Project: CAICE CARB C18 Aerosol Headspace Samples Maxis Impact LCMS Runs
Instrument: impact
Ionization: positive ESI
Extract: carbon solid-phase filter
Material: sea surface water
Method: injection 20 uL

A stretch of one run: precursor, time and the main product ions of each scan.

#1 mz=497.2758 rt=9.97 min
(139.1164 73)
(161.1371 71)
(168.1432 60)
(184.8894 104)
(186.9935 62)
(191.0717 80)
(195.1225 70)
(199.1726 84)
(252.0571 109)
(253.0549 70)
(254.9835 64)
(262.8701 71)
(266.8892 64)
(345.1082 69)
(385.1417 102)
(413.3321 111)
(414.3358 71)
(441.2132 320)
(442.2314 109)
(442.2818 100)
(459.2230 85)
(497.2790 999)

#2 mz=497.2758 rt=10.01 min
(104.9911 97)
(144.9917 45)
(184.8877 45)
(206.9177 52)
(227.0352 52)
(301.1447 63)
(303.1860 49)
(315.1925 44)
(357.1360 49)
(358.1476 49)
(366.1776 46)
(385.1408 44)
(387.1898 46)
(413.2691 140)
(441.2183 136)
(442.2225 168)
(443.2280 50)
(444.2165 53)
(478.8126 44)
(495.3513 49)
(495.4191 51)
(497.2798 999)

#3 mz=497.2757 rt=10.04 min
(104.9917 531)
(181.0825 148)
(184.8895 336)
(201.0869 148)
(202.9806 158)
(224.0905 162)
(236.9906 204)
(253.0370 188)
(261.1416 185)
(273.1797 155)
(283.2724 165)
(291.1479 158)
(303.3176 148)
(309.1259 165)
(330.2556 201)
(385.1539 201)
(413.2725 211)
(441.2182 409)
(494.5577 181)
(494.5918 214)
(495.3069 290)
(497.2788 999)

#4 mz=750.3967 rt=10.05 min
(108.0915 80)
(133.0898 58)
(157.1213 70)
(212.9710 62)
(227.2022 71)
(251.0860 54)
(313.2010 76)
(315.0760 63)
(519.2863 92)
(583.4998 54)
(587.5340 57)
(620.4179 56)
(624.1979 59)
(694.3570 59)
(706.2866 56)
(709.3831 999)
(710.3819 395)
(711.3821 689)
(711.5401 58)
(712.3716 252)
(727.4118 56)
(746.6081 63)

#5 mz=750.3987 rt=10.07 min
(165.9283 50)
(184.8943 46)
(186.9991 60)
(243.1528 55)
(266.9320 40)
(341.9909 43)
(397.2083 41)
(448.8391 45)
(514.2554 40)
(519.2794 63)
(520.2612 42)
(521.3867 41)
(552.1468 40)
(587.5577 72)
(592.7012 49)
(709.3812 999)
(710.3795 355)
(711.1540 49)
(711.3828 477)
(712.3815 172)
(713.3901 70)
(714.4969 45)

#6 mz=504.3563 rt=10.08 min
(96.8531 88)
(104.9902 147)
(133.0877 103)
(186.9931 141)
(201.0139 119)
(235.0568 216)
(236.0636 94)
(254.3106 100)
(291.1195 474)
(292.1191 117)
(314.1101 102)
(342.1161 90)
(343.1504 100)
(346.1813 98)
(347.1798 999)
(347.2291 94)
(348.1844 293)
(403.2397 346)
(404.2474 107)
(405.2503 120)
(459.3080 246)
(501.3710 230)

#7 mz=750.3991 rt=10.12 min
(113.0659 47)
(268.9890 51)
(275.1882 58)
(285.8082 57)
(484.9893 50)
(486.2382 47)
(520.2470 50)
(531.6982 48)
(559.4242 50)
(653.3226 99)
(655.4614 52)
(685.4341 47)
(687.4993 52)
(693.3840 77)
(709.1749 47)
(709.2967 69)
(709.3809 999)
(710.3851 563)
(710.5073 80)
(711.3779 787)
(711.5345 53)
(712.3806 277)

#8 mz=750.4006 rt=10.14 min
(175.1434 42)
(187.0011 49)
(228.2084 39)
(274.0383 40)
(339.9639 43)
(402.9395 39)
(411.4703 50)
(519.2728 42)
(520.2474 39)
(520.2903 47)
(527.0137 40)
(601.2520 40)
(679.4834 47)
(694.3517 39)
(708.7482 46)
(709.3841 999)
(710.3817 518)
(711.0554 44)
(711.3781 469)
(712.3850 264)
(713.3820 51)
(713.4267 39)

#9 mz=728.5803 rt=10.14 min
(98.1017 50)
(155.1847 66)
(159.1218 56)
(221.1440 75)
(253.2998 80)
(341.3365 71)
(363.0909 52)
(459.2953 73)
(468.7886 51)
(533.6261 50)
(572.2430 51)
(685.4363 999)
(685.5482 66)
(686.4371 651)
(687.4336 200)
(688.4359 61)
(692.3416 53)
(711.5574 129)
(712.5652 87)
(725.1294 52)
(726.6670 55)
(728.5818 93)

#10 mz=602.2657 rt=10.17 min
(133.0877 46)
(164.1020 42)
(169.1923 63)
(185.8962 49)
(255.2343 51)
(284.8314 45)
(350.9408 42)
(357.0541 51)
(359.0898 46)
(364.0013 45)
(371.2107 67)
(392.8454 43)
(435.1652 57)
(461.4344 48)
(519.2655 999)
(520.2698 216)
(521.2736 102)
(523.3960 58)
(539.8830 50)
(582.5550 46)
(583.4240 64)
(600.5459 61)

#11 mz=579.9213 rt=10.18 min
(99.0494 169)
(115.1156 242)
(129.9909 133)
(173.1640 130)
(253.2619 159)
(254.2407 133)
(268.9892 133)
(281.2982 434)
(282.2827 999)
(283.2782 122)
(299.3096 479)
(300.3087 205)
(333.0371 146)
(368.8159 133)
(394.8458 200)
(421.2488 133)
(471.4057 125)
(480.8865 130)
(487.4628 125)
(515.0132 138)
(537.5377 276)
(538.5442 216)

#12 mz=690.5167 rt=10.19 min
(129.9928 174)
(169.1973 147)
(171.0076 156)
(256.2771 141)
(281.0448 144)
(310.2802 138)
(334.0649 126)
(373.1976 165)
(414.3959 147)
(447.0168 147)
(459.2411 123)
(494.9328 129)
(495.2720 141)
(519.2804 159)
(605.4429 138)
(625.9634 153)
(663.4547 186)
(686.4301 351)
(687.4458 765)
(688.4393 261)
(688.5377 132)
(690.5218 999)

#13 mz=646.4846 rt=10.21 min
(129.9880 182)
(162.9141 87)
(200.8668 112)
(228.2170 121)
(228.9897 96)
(243.8629 98)
(283.2621 94)
(291.1136 98)
(338.8972 91)
(361.1831 103)
(379.2833 123)
(415.2538 89)
(422.3916 105)
(441.0032 87)
(478.1945 91)
(481.2563 105)
(565.1102 100)
(565.4061 192)
(585.0373 119)
(591.3399 105)
(643.5176 98)
(646.4938 999)

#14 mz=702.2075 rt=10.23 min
(149.0489 243)
(223.0662 425)
(224.0668 127)
(225.0440 139)
(267.0024 367)
(281.0544 383)
(282.0560 171)
(285.0124 212)
(297.0852 122)
(299.0664 303)
(300.0633 141)
(341.0190 385)
(342.0199 220)
(355.0720 999)
(356.0739 336)
(357.0690 243)
(359.0328 238)
(360.0355 205)
(371.1016 273)
(372.1069 166)
(373.1012 129)
(429.0908 314)

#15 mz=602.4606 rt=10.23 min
(152.1461 75)
(164.9075 72)
(177.1331 62)
(189.0021 88)
(215.1558 70)
(228.9807 86)
(248.8096 73)
(254.9859 160)
(257.2495 77)
(344.2260 82)
(402.7872 76)
(517.3603 66)
(519.2633 999)
(519.4034 79)
(520.2690 284)
(523.2641 106)
(562.9284 76)
(581.8480 69)
(584.4122 68)
(600.3639 62)
(600.4175 116)
(602.4682 580)

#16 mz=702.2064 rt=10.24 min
(223.0669 589)
(224.0720 139)
(225.0457 172)
(267.0016 141)
(268.9935 153)
(281.0540 356)
(285.0087 169)
(297.0914 151)
(299.0651 302)
(341.0228 239)
(342.0178 107)
(355.0708 999)
(356.0741 399)
(357.0665 188)
(359.0288 297)
(360.0291 174)
(371.1037 275)
(372.1052 146)
(373.1029 122)
(429.0910 252)
(430.1010 153)
(445.1173 101)

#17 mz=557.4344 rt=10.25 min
(129.9881 34)
(133.0806 30)
(178.1642 30)
(184.8914 27)
(228.9916 44)
(243.1154 29)
(248.1704 28)
(289.8769 28)
(304.9093 28)
(355.0735 31)
(369.2358 32)
(370.2069 27)
(371.1737 35)
(395.2249 27)
(419.0149 30)
(419.4139 28)
(461.9634 29)
(478.8866 33)
(486.4356 28)
(519.2611 94)
(528.4478 37)
(557.4405 999)

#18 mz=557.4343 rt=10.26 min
(129.9926 40)
(133.0854 39)
(177.1068 41)
(179.1184 40)
(184.8914 37)
(236.9906 40)
(237.9068 39)
(266.8928 43)
(284.8174 60)
(286.0167 38)
(299.0712 39)
(307.9201 38)
(349.1618 41)
(362.3445 37)
(367.2020 43)
(378.2852 39)
(391.0928 39)
(473.3545 40)
(478.8953 40)
(479.0389 41)
(519.2703 38)
(557.4415 999)

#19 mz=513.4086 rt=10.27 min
(77.8701 33)
(111.1185 30)
(129.9904 27)
(171.1348 27)
(182.1142 32)
(184.8853 123)
(186.8868 26)
(186.9980 58)
(188.0025 29)
(199.1600 30)
(246.9346 27)
(250.9694 32)
(255.2403 27)
(266.8886 27)
(268.0180 26)
(269.0053 54)
(350.2946 29)
(371.1602 29)
(399.9431 29)
(469.9989 27)
(497.2753 29)
(513.4138 999)

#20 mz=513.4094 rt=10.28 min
(104.9916 42)
(160.9708 49)
(184.8913 128)
(186.9984 75)
(188.0003 48)
(195.0672 55)
(206.9406 51)
(224.8801 49)
(229.7821 47)
(256.2642 53)
(264.2776 65)
(266.9806 46)
(268.9980 52)
(306.8773 52)
(315.2491 63)
(348.8201 63)
(351.3165 51)
(429.3188 45)
(438.0438 56)
(458.9808 46)
(473.3848 50)
(513.4163 999)

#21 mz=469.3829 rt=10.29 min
(182.8959 50)
(184.8863 51)
(204.9203 40)
(208.0864 61)
(211.9942 56)
(216.7661 53)
(242.8446 47)
(255.0528 38)
(255.2307 38)
(279.9089 61)
(284.8174 54)
(371.0952 53)
(385.1772 71)
(385.2671 46)
(385.3062 57)
(386.9903 45)
(387.2103 53)
(455.1929 50)
(463.8888 43)
(467.3798 47)
(467.5320 60)
(469.3895 999)

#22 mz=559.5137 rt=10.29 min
(132.8536 189)
(184.8860 227)
(187.0037 329)
(210.0444 200)
(226.0595 205)
(265.0670 238)
(267.8911 221)
(271.0901 221)
(291.8813 189)
(311.0370 281)
(315.1537 367)
(319.1483 189)
(347.7736 221)
(395.1656 216)
(398.9894 221)
(432.3896 194)
(447.3486 259)
(474.3545 232)
(520.2699 194)
(531.3728 194)
(555.5322 259)
(557.4365 999)

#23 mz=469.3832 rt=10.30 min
(101.0624 55)
(130.0177 47)
(160.9936 39)
(162.1336 54)
(184.8861 47)
(184.9264 51)
(185.9096 54)
(205.7724 50)
(262.8477 57)
(323.1682 43)
(337.0116 64)
(371.1644 44)
(382.1318 45)
(385.1737 42)
(386.1736 50)
(386.2204 42)
(405.3862 54)
(415.2991 56)
(449.1593 42)
(467.2831 42)
(467.4421 48)
(469.3885 999)

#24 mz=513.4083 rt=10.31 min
(109.1049 86)
(129.9870 86)
(139.9435 68)
(182.8961 72)
(184.8903 127)
(186.9939 267)
(205.2020 77)
(266.8895 70)
(269.0001 167)
(269.7170 81)
(286.8246 91)
(289.7211 100)
(299.2932 75)
(309.2513 72)
(337.1029 82)
(355.7998 72)
(430.3250 68)
(430.9852 90)
(431.3197 77)
(457.2447 82)
(511.3804 147)
(513.4135 999)

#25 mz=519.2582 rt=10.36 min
(104.9858 56)
(122.0960 54)
(158.9763 61)
(172.9790 56)
(244.8393 77)
(250.9947 52)
(257.2201 58)
(282.3195 65)
(295.1586 48)
(307.1413 50)
(321.1586 52)
(355.1660 54)
(357.0081 64)
(357.1493 73)
(361.2024 51)
(367.2021 52)
(417.2909 60)
(419.2415 52)
(516.3540 56)
(517.3674 142)
(517.4239 78)
(519.2645 999)

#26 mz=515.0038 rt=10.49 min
(57.0681 43)
(83.0283 41)
(99.0541 48)
(104.9923 595)
(110.8929 51)
(124.0812 41)
(129.9843 99)
(184.8920 214)
(184.9883 45)
(185.8918 42)
(186.9997 999)
(187.8542 47)
(188.0010 114)
(191.0346 52)
(266.8942 136)
(269.0028 529)
(270.0122 125)
(367.2041 43)
(368.1650 42)
(370.9785 43)
(436.2752 44)
(513.4184 106)

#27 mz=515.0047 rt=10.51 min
(104.9922 393)
(184.8918 186)
(186.9990 999)
(188.0033 111)
(266.8972 79)
(269.0023 352)
(270.0044 60)
(513.4158 37)

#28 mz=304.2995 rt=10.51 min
(68.0495 46)
(91.0526 162)
(114.1308 71)
(121.1506 41)
(136.1154 67)
(163.9450 58)
(170.0298 46)
(184.8901 42)
(194.0369 53)
(196.0893 57)
(201.0828 41)
(212.2404 999)
(213.2439 169)
(213.7802 31)
(243.1855 61)
(260.0714 58)
(275.1507 39)
(292.0330 53)

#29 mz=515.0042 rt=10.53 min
(104.9937 550)
(105.9972 32)
(184.8943 144)
(185.8920 40)
(186.9998 999)
(188.0009 76)
(224.8856 37)
(266.8954 76)
(267.9013 32)
(269.0034 550)
(270.0088 46)
(271.0045 34)
(513.4263 53)

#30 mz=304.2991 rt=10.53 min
(91.0550 245)
(92.0566 98)
(101.0615 76)
(155.1208 72)
(160.9801 52)
(162.9110 79)
(173.9185 77)
(179.1124 59)
(202.9178 81)
(204.1149 55)
(212.2402 999)
(213.2450 378)
(214.2522 94)
(222.1772 44)
(224.2092 83)
(302.2449 59)
